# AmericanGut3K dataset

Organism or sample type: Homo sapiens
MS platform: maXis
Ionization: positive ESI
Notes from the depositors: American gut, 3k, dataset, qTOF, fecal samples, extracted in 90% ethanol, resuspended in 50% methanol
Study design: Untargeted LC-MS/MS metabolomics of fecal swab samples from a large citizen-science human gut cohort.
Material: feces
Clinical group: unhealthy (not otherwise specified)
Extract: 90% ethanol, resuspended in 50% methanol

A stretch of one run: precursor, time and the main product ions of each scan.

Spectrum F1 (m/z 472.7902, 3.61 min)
**> 60 %** 177.1129,133.0845,89.0603
**25–60 %** 199.1244,155.1018
**5–25 %** 309.1909,243.1537,221.1347,175.0934,161.0466,146.0953,124.0798,103.0404,80.0568

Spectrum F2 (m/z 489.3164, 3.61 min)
**> 60 %** 89.0606
**25–60 %** 487.2640,486.2400,480.8006,188.1030,177.1135,166.0927,133.0861
**5–25 %** 487.7714,483.2744,309.1916,232.1320,210.1150,199.1226

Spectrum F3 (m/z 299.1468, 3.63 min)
**> 60 %** 299.1494
**5–25 %** 297.1849,255.1577,254.0794,245.9859,241.1745,241.1421,241.0983,238.0768,234.9132,231.1004,130.0640,98.0648,82.9581

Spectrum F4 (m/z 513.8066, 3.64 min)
**> 60 %** 505.2969,133.0854,89.0604
**25–60 %** 513.8074,505.8007,276.1585,188.1024
**5–25 %** 503.3179,502.8090,494.8018,494.3099,221.1361,210.1187,177.1120

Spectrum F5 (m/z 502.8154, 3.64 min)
**> 60 %** 501.2597,133.0870,89.0603
**25–60 %** 221.1363,177.1120
**5–25 %** 494.2995,353.2153,265.1684,232.1232,210.1159,199.1255,166.0906,155.1010,144.0781

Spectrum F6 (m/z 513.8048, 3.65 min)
**> 60 %** 177.1124,133.0853,89.0610
**25–60 %** 513.8002,506.3179,505.7955,505.2952,502.8117,298.1723,254.1436,232.1268,221.1354,210.1187,166.0932

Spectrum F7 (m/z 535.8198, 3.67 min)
**> 60 %** 535.8165,133.0858,89.0590
**25–60 %** 533.8506,527.8114,527.3040,177.1144,166.0890,144.0815
**5–25 %** 525.3296,525.2960,232.1339,221.1379,87.0421

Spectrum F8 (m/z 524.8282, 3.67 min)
**> 60 %** 523.2737,133.0861,89.0614
**25–60 %** 221.1386,177.1101
**5–25 %** 522.3055,265.1667,243.1484,232.1334,222.1376,199.1257,188.1031,166.0899,102.0667

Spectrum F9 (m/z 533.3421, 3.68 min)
**> 60 %** 133.0858,89.0588
**25–60 %** 531.2905,527.3115,177.1122
**5–25 %** 531.8065,524.8278,516.3176,232.1276,221.1423,210.1168,144.0777,141.0788,87.0425

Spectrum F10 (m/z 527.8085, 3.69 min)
**> 60 %** 133.0869,89.0597
**25–60 %** 177.1128,166.0936
**5–25 %** 525.2637,283.1816,276.1548,265.1674,232.1322,210.1161,188.1029,144.0862,90.0640,87.0452

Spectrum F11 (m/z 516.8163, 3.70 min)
**> 60 %** 177.1117,133.0872,89.0609
**25–60 %** 221.1339,199.1253
**5–25 %** 516.8217,327.1972,243.1574,178.1180,155.1030,134.0891,103.0409,102.0683,87.0439

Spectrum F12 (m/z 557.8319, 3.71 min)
**> 60 %** 557.8279,549.3186,133.0847,89.0598
**25–60 %** 555.8593,549.8232,547.3480,546.8409,210.1213,177.1124,166.0894
**5–25 %** 276.1526,254.1421,232.1330

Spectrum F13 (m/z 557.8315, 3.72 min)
**> 60 %** 557.8326,549.3204,133.0853,89.0606
**25–60 %** 549.8200,254.1423,221.1417,188.1042,177.1123,144.0770
**5–25 %** 546.8423,276.1570,232.1267,210.1176

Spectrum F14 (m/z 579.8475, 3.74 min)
**> 60 %** 579.8477,571.8278,571.3330,133.0859,89.0597
**25–60 %** 569.3679,568.8603,232.1327,221.1410,177.1132
**5–25 %** 577.3658,254.1423,243.1475,102.0671

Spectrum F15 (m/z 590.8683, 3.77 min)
**> 60 %** 589.3147,177.1129,133.0858,89.0605
**5–25 %** 590.8650,265.1779,254.1460,232.1304,221.1383,210.1167,199.1274,188.1049,155.0985,87.0456

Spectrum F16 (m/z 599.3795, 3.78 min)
**> 60 %** 593.3515,89.0601
**25–60 %** 599.3852,591.3774,590.8677,177.1115,133.0855
**5–25 %** 597.3068,591.8726,287.1844,221.1467,210.1146,188.1074,144.0782

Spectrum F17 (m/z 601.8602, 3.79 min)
**> 60 %** 601.8603,133.0872,89.0596
**25–60 %** 599.8839,599.3817,593.8486,593.3354,590.8683,254.1448,221.1393,177.1117,144.0772
**5–25 %** 594.3422,210.1135

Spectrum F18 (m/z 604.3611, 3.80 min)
**> 60 %** 177.1141,133.0857
**25–60 %** 221.1374,89.0602
**5–25 %** 601.8600,441.2694,243.1567,219.1183,199.1269,155.1021,131.0729,124.0810,102.0680,87.0419

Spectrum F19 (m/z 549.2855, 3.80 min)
**> 60 %** 549.2923
**5–25 %** 547.2956,133.0870
**≤ 5 %** 544.9324,524.2637,506.0268,447.2336,435.9572,299.0965,294.0856,229.0835,220.0815,183.9162,177.1214

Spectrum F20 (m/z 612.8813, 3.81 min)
**> 60 %** 177.1133,133.0851,89.0611
**25–60 %** 611.3304,221.1370
**5–25 %** 612.8868,609.8638,296.1896,295.6864,243.1543,210.1180,199.1258,144.0793,87.0459

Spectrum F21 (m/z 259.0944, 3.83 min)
**> 60 %** 259.0937
**≤ 5 %** 257.2413,241.1833,241.1487,225.1390,223.0498,219.0963,209.0696,185.0424,163.0685,147.1162,131.9743

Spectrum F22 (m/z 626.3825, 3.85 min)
**> 60 %** 623.0319
**25–60 %** 624.0331
**5–25 %** 622.0319,541.0103,477.0023,177.1124,133.0869,89.0618
**≤ 5 %** 393.9691,289.9476,221.1378,199.1258

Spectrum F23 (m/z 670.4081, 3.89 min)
**> 60 %** 177.1138,133.0868
**25–60 %** 221.1410,89.0592
**5–25 %** 667.8943,353.2223,309.1975,265.1649,232.1321,199.1233,178.1156,155.0993,131.0723,89.9415

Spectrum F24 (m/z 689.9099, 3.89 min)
**> 60 %** 689.9106,133.0870,89.0602
**25–60 %** 687.4301,678.9299
**5–25 %** 688.3708,687.9070,686.4166,682.4059,681.3934,622.0285,342.6986,221.1367,177.1116

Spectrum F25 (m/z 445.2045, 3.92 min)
**> 60 %** 445.2046
**5–25 %** 275.1088,133.0881,124.0832,89.0588,80.0560
**≤ 5 %** 428.3088,387.2003,292.0029,277.0710,221.1357,177.1158,176.0891,158.1056

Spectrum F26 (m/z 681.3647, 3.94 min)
**> 60 %** 681.3666
**5–25 %** 679.4037,678.4059,347.2054
**≤ 5 %** 679.3403,654.5229,650.3764,628.4324,561.6639,555.3543,461.7739,430.9967,283.1425,134.0856

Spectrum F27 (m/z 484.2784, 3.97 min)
**> 60 %** 215.1265
**25–60 %** 216.1290,133.0875,124.0824,89.0606
**5–25 %** 309.2003,297.1538,221.1396,215.1001,211.1123,188.1007,144.0780,102.0697,80.0561

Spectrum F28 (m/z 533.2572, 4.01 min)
**> 60 %** 533.2571
**5–25 %** 475.2556,221.1422,199.1257,166.0908,144.0770,133.0864,89.0615
**≤ 5 %** 337.9942,309.0969,230.1448,195.0918,133.0701,90.0638

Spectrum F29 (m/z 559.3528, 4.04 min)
**> 60 %** 215.1275
**25–60 %** 541.3213
**5–25 %** 559.3547,542.3225,524.3173,523.3129,347.2046,303.1789,259.1534,216.1326,133.0855,89.0601
**≤ 5 %** 557.3078,435.2609

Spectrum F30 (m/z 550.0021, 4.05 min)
**> 60 %** 221.1391,199.1274,177.1122,155.0990,133.0869,89.0590
**25–60 %** 168.1060
**5–25 %** 547.6273,547.2375,243.1569,210.1159,146.0922,102.0707,90.0654

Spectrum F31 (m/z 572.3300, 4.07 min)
**> 60 %** 215.1273,133.0853
**25–60 %** 221.1396,177.1114,89.0605
**5–25 %** 570.3421,569.3024,509.2865,353.2222,259.1512,217.1103,199.1298,103.0727,102.0687

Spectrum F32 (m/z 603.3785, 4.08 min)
**> 60 %** 215.1273
**5–25 %** 603.3763,585.3495,568.3459,567.3381,347.2056,303.1798,259.1534,216.1323,197.1160,133.0863,89.0606
**≤ 5 %** 523.3092,177.1119

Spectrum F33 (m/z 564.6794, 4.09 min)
**> 60 %** 177.1128,133.0877
**25–60 %** 212.1321,124.0838,102.0674,89.0600
**5–25 %** 562.2605,561.3482,492.9199,195.0989,168.1095,166.0898,115.0513,88.0486

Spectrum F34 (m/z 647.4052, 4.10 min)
**> 60 %** 215.1278
**25–60 %** 647.4014
**5–25 %** 629.3782,611.3652,303.1812,259.1541,216.1331,133.0860
**≤ 5 %** 391.2314,347.2152,241.1415,89.0598

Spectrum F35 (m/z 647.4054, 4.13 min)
**> 60 %** 215.1282
**5–25 %** 647.4084,629.3704,611.3568,347.2087,303.1837,259.1550,241.1456,216.1296,133.0878
**≤ 5 %** 197.1193,125.0907

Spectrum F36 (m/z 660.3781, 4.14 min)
**> 60 %** 660.3825,215.1281
**5–25 %** 657.3733,597.3239,477.2316,367.0079,359.2035,303.1768,253.1517,216.1319,144.0765,133.0888,103.0508,89.0676

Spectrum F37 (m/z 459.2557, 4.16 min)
**> 60 %** 459.2561
**5–25 %** 456.2582,395.1344,289.1964,275.1545,260.1130,259.0526,174.1214,155.0993,146.0945,133.0853,80.0559
**≤ 5 %** 297.0269,134.0894

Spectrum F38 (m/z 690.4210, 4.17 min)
**> 60 %** 690.4293,215.1275
**5–25 %** 674.4072,673.4031,655.4017,347.2121,260.1569,259.1540,216.1337,197.1163,177.1121,171.1046,133.0868,89.0589

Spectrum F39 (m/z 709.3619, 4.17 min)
**> 60 %** 709.3633
**5–25 %** 619.3409
**≤ 5 %** 706.4356,693.7729,652.3588,591.0295,526.6719,307.0105,229.9736,212.1344,177.1173,169.1032,115.0550,79.0505

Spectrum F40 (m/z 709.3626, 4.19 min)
**> 60 %** 709.3616
**5–25 %** 707.4073,706.3898,678.4308,651.3558,651.1508,630.4385,622.0109,427.8972,425.0055,305.1655,211.1656,133.0873,89.0589

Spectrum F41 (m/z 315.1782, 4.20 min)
**> 60 %** 315.1763
**5–25 %** 313.1642,276.0636,257.1269,217.0538,201.0723,192.0635,190.9676,188.1089,146.0223,140.0145,137.0965,109.1018,83.0831

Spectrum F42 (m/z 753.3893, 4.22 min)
**> 60 %** 753.3888
**25–60 %** 751.3961
**5–25 %** 751.3412,699.0288,669.3837,665.6261,618.6353,562.1323,530.8696,349.0770,342.2094,285.1221,255.0832,233.1759

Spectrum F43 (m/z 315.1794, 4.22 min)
**> 60 %** 315.1806
**5–25 %** 313.0916,298.2722,271.1495,257.1246,251.1368,230.1321,197.1182,175.1178,147.0680,136.0886,119.0833,93.0701,86.0963

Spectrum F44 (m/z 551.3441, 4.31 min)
**> 60 %** 199.1331
**5–25 %** 549.3265,548.2968,486.4997,483.3014,474.1313,470.4782,465.0214,309.1902,200.1391,133.0905,89.0612
**≤ 5 %** 225.1506,93.0687

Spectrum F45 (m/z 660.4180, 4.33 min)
**> 60 %** 660.4168,229.1453
**5–25 %** 643.3886,627.3939,626.3863,625.3730,450.2828,361.2221,318.1977,273.1730,230.1484,211.1370,177.1133,89.0620

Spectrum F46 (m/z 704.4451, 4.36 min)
**> 60 %** 704.4424
**25–60 %** 229.1435
**5–25 %** 687.4139,405.2636,230.1501,133.0891,89.0595
**≤ 5 %** 663.2591,362.2294,318.2035,273.1704,255.1494,232.1597,211.1365

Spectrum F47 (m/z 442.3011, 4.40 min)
**> 60 %** 143.1083
**25–60 %** 442.3056,425.2771
**5–25 %** 426.2757,425.2220,144.1101
**≤ 5 %** 332.1764,233.1639,213.1472,133.0851,123.0828

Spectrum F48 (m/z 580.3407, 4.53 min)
**> 60 %** 578.8264,536.3138,526.2695,372.2171,333.1802,329.1716,276.1687,236.1223,205.0874,181.1140,177.1059,155.1003
**25–60 %** 578.2214,80.0531

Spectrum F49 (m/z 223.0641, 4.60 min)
**> 60 %** 207.0315,165.0581
**25–60 %** 209.0121,181.9794,180.9843,178.0632,175.0595,162.1022,159.9712,157.9252,154.9418
**5–25 %** 210.0123,164.9836,149.0210

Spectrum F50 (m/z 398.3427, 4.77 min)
**> 60 %** 398.3448
**5–25 %** 377.9978,370.8567,362.1567,341.1833,339.1353,239.0815,187.1312
**≤ 5 %** 344.7206,253.2093,233.0531,194.9821,186.0934,142.0246

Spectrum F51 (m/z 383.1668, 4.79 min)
**> 60 %** 383.1700,381.1866
**5–25 %** 381.1215,323.1441,321.1637,145.0987,121.1021
**≤ 5 %** 381.2504,380.8129,324.1514,322.1763,263.1184,143.1099,83.0115

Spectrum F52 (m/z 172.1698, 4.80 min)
**> 60 %** 172.1713
**25–60 %** 130.0630
**5–25 %** 150.0158,132.0028,129.9985,125.0963,121.0989

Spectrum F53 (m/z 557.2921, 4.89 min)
**> 60 %** 557.2899
**5–25 %** 555.2666,541.3864,498.1219,491.3771,288.9259,253.0047,245.1074,225.1803,216.1713,191.0911,149.1308,143.1079,133.0837

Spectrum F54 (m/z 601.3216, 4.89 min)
**> 60 %** 601.3145
**25–60 %** 599.2635
**5–25 %** 593.1677,561.7439,557.2764,450.2100,297.1193,266.1443,261.0157,246.9921,225.1837,215.1176,169.1179,159.1255

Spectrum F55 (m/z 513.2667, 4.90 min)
**> 60 %** 513.2699
**5–25 %** 511.2402,497.3031,494.0947,476.0463,364.2474,331.1707,319.1319,215.1297,202.1190,189.1389,165.0206,95.0513,87.0263

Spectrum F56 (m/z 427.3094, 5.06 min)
**> 60 %** 171.1382
**5–25 %** 409.2810,172.1424
**≤ 5 %** 410.2818

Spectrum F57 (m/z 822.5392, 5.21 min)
**> 60 %** 822.5443,171.1381
**5–25 %** 805.5209,177.1096,133.0887
**≤ 5 %** 819.4933,819.4400,429.2390,172.1428

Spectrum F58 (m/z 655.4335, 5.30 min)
**> 60 %** 371.2588
**25–60 %** 389.2708,372.2609,325.2535
**5–25 %** 655.4360,390.2730,353.2454,326.2561,267.1664,147.1171,98.9845
**≤ 5 %** 653.2717,197.1335

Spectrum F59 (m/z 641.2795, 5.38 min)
**> 60 %** 641.2771
**5–25 %** 639.2968,629.1839,581.2609,521.2307,461.2039,323.2595,257.1951,253.2144,199.1472,170.1078,145.1055,143.0860,141.0889

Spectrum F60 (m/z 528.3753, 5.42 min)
**> 60 %** 185.1538
**25–60 %** 528.3777
**5–25 %** 513.1981,475.5768,405.1514,369.2374,253.2123,229.1606,229.0329,218.0566,178.1199,135.1011,135.0742,89.0617

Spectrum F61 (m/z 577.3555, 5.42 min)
**> 60 %** 577.3567
**5–25 %** 575.3817,518.2355,339.2566,328.1958,311.2191,241.0790,185.1525
**≤ 5 %** 574.3576,574.3163,508.2592,459.2764,331.1634,172.1409

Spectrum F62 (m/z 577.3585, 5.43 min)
**> 60 %** 577.3571
**5–25 %** 575.3403,574.3594,521.2717,275.2056,144.0783,98.9841
**≤ 5 %** 520.3398,519.2513,276.2084,244.2071,195.0984,131.0865,89.0582

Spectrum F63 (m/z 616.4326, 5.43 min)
**> 60 %** 245.9409,227.9263
**25–60 %** 540.0114,475.9947,413.9750,393.9768,291.9333,289.9412,285.9477,267.9422,246.9201,212.9220,186.1635,185.1552

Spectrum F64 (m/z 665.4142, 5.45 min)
**> 60 %** 665.4105,357.1476
**5–25 %** 663.4125,662.3752,627.8173,563.2700,512.6984,398.1678,376.1471,374.9970,367.2078,339.2579,185.1505,145.1007

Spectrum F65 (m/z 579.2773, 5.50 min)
**> 60 %** 579.2832
**25–60 %** 577.3556
**5–25 %** 577.3109,576.3856,550.2620,519.2651,501.2564,470.2445,459.2319,399.2369,396.2388,305.1743,181.1505,146.9833

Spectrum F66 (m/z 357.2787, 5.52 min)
**> 60 %** 357.2816
**25–60 %** 275.1997,215.1852,165.0932,135.1151
**5–25 %** 355.2668,355.2229,339.2246,333.1998,247.1590,125.0955,119.0882,85.0655,81.0679

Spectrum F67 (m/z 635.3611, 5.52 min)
**> 60 %** 635.3622
**5–25 %** 199.1484
**≤ 5 %** 633.3696,632.4388,632.3809,611.3721,579.2897,515.3368,490.2098,412.2077,323.2585,321.2525,228.1934,181.1241

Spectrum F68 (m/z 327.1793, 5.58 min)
**> 60 %** 327.1773
**5–25 %** 319.6968,294.2180,247.1146,221.1995,216.1029,207.1688,149.1364,92.0589,91.0549
**≤ 5 %** 252.9077,146.1052,139.0091,133.0832

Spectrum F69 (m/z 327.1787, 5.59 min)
**> 60 %** 327.1801
**5–25 %** 289.1403,171.0095,133.0841,91.0521
**≤ 5 %** 307.1910,300.0689,260.2049,259.9924,207.1800,199.0442,145.1064,132.1036,85.1020

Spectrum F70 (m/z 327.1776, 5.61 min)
**> 60 %** 327.1822
**5–25 %** 325.2028,325.1677,311.1437,295.2204,275.1920,265.1891,207.1741,179.1827,171.0154,159.0439,117.0901,86.1012,77.0077

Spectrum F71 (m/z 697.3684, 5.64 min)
**> 60 %** 371.1620
**5–25 %** 670.3270,567.2990,415.2563,401.2118,374.1545,373.1605,372.1694,370.2170,357.1490,227.1944,217.9926,201.1238,167.1040

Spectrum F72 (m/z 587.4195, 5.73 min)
**> 60 %** 199.1698
**5–25 %** 587.4205,569.3895,200.1733,89.0601
**≤ 5 %** 570.3924,133.0868

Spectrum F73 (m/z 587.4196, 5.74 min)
**> 60 %** 199.1697
**5–25 %** 587.4206,570.3956,569.3892,200.1733,133.0860
**≤ 5 %** 89.0599

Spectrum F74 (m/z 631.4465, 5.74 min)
**> 60 %** 199.1697
**5–25 %** 631.4461,613.4160,200.1727,133.0857
**≤ 5 %** 89.0603

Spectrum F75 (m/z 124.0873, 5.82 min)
**> 60 %** 124.0875
**≤ 5 %** 90.9488

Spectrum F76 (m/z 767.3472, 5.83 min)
**> 60 %** 767.3524
**5–25 %** 765.3742,764.4197,707.2907,647.2964,637.8755,588.3580,530.6151,527.3237,467.2308,371.1558,323.2677,271.1723,174.0866

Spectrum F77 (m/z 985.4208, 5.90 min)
**> 60 %** 985.4301
**25–60 %** 983.4490
**5–25 %** 923.4556,920.5389,897.7831,876.4677,743.4428,661.9190,657.4352,629.3299,521.3091,363.2377,223.1448,145.1038

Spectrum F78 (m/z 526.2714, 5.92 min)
**> 60 %** 526.2725
**25–60 %** 524.2917,523.2850,465.2453,405.2206
**5–25 %** 511.3853,466.2501,464.2656,411.1597,406.2323,345.2061,133.1027,121.1038,79.0558

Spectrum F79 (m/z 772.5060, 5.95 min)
**> 60 %** 772.5077,171.1376
**25–60 %** 215.1273
**5–25 %** 769.3868,769.3481,768.3458,709.3297,303.1725,297.2449,216.1312,175.1333,172.1384,117.0925,115.0752

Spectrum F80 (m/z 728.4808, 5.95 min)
**> 60 %** 728.4823,171.1387
**25–60 %** 215.1270
**5–25 %** 726.4485,725.3421,431.2763,385.1815,297.2397,285.1708,253.1984,197.1147,172.1429,133.0837,89.0620

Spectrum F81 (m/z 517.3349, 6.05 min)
**> 60 %** 517.3356
**5–25 %** 515.3538,514.3034,203.1806,101.0692
**≤ 5 %** 515.3926,472.2171,456.1372,364.1894,168.1113,163.1562,147.0906,133.0831,119.0865

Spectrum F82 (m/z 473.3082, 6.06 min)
**> 60 %** 473.3108
**5–25 %** 471.3342,470.3089,449.1637,424.7784,354.1699,233.1031,135.0791
**≤ 5 %** 397.2682,377.2127,359.2255,303.2163,302.2258,227.1996

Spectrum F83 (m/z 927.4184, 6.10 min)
**> 60 %** 925.4485
**25–60 %** 807.3720
**5–25 %** 925.5886,924.5614,923.5679,923.4282,866.4222,565.3089,423.2900,277.7015,221.1322,185.1314,181.1007,149.0957

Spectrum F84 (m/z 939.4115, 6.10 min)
**> 60 %** 939.4193
**5–25 %** 912.4993,879.4146,861.7349,819.3810,717.3545,579.2896,519.2657,498.2971,481.7711,437.2743,240.1851,195.1187,118.0859

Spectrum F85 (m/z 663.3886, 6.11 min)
**> 60 %** 663.3915
**5–25 %** 661.4161,619.9036,547.2803,491.2477,375.7277,200.1698,177.1117,133.0875,89.0571
**≤ 5 %** 608.3705,349.1641,171.1418,155.0683

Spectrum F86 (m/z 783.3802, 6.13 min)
**> 60 %** 783.3830,781.4041
**25–60 %** 171.1371
**5–25 %** 781.4913,780.3770,723.3532,721.3546,661.3414,630.6432,603.3254,545.3298,541.3109,485.3103,133.0877

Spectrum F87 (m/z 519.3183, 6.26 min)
**> 60 %** 519.3163,227.2008
**5–25 %** 228.2046,177.1134,133.0853,89.0608
**≤ 5 %** 517.3386,516.8270,508.3222,210.1153,188.1016,166.0898,134.0886,124.0819

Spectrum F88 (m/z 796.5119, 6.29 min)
**> 60 %** 796.5117
**≤ 5 %** 793.9775,793.4734,792.5581,595.3305,228.2045,227.2011

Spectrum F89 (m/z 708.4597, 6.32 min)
**> 60 %** 708.4598
**≤ 5 %** 507.2776

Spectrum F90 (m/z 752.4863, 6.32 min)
**> 60 %** 752.4857
**≤ 5 %** 551.3043,228.2048,227.2021

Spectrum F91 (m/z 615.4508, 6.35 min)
**> 60 %** 227.2009
**5–25 %** 615.4509,598.4245,597.4210,228.2045,133.0862
**≤ 5 %** 89.0600
